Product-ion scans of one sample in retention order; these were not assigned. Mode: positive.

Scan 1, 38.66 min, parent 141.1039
55.057 102
55.935 75
55.951 140
56.052 75
57.938 999
58.945 290
59.933 203
67.053 123
68.057 123
69.054 62
70.066 63
72.085 85
73.931 86
81.071 45
84.078 69
84.949 115
95.058 97
98.962 366
99.090 50
100.956 75
123.057 83
141.106 178

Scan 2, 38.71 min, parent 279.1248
51.026 11
57.073 25
65.041 48
77.039 52
93.036 43
95.007 18
121.029 83
123.000 17
128.062 32
149.023 999
151.055 11
153.070 25
170.029 19
171.035 30
173.050 60
183.038 36
201.045 498

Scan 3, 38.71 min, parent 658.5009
57.074 49
196.864 91
658.494 999

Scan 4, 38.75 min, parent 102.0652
56.052 12
57.889 20
58.068 999
59.064 28
72.082 120
74.098 298

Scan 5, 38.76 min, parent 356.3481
88.080 54
248.064 30
338.331 105
338.344 70
338.364 70
356.348 999

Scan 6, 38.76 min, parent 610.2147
73.048 66
147.065 82
207.029 15
221.084 173
250.966 61
265.018 23
266.997 304
281.051 278
310.311 27
326.969 107
339.048 17
353.929 16
355.070 999
371.106 18
384.948 55
400.988 130
415.048 40
489.060 17
489.075 14
565.540 17
565.568 25
577.130 45

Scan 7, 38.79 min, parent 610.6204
147.069 53
221.081 97
250.971 27
265.013 50
266.994 175
281.050 163
281.296 144
282.282 501
299.300 139
309.328 195
310.311 434
326.977 111
327.337 128
355.067 582
356.067 36
384.964 37
398.982 31
400.981 115
489.032 34
565.563 999
577.102 37
577.154 37

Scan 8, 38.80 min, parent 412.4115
91.058 197
95.093 40
212.238 752
230.250 999
412.406 629

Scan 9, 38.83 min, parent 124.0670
50.017 44
53.045 319
57.939 548
64.932 50
66.039 254
67.035 103
78.036 332
79.041 111
80.051 224
82.948 114
83.061 999
95.063 122
96.064 184
106.067 258
107.062 583

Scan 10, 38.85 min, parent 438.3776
89.055 406
89.063 406
133.083 248
239.155 999

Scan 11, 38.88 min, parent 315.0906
80.945 133
80.952 999

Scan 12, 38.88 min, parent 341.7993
77.042 169
80.953 173
107.968 798
301.089 999

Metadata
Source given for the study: vinegar
MS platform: Agilent 5977B,  TripleTOF5600
Run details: material: commercial vinegar
Project: Comprehensive Metabolomic Comparison of Five Cereal Vinegars Using Non-Targeted and Chemical Isotope Labeling LC-MS Analysis
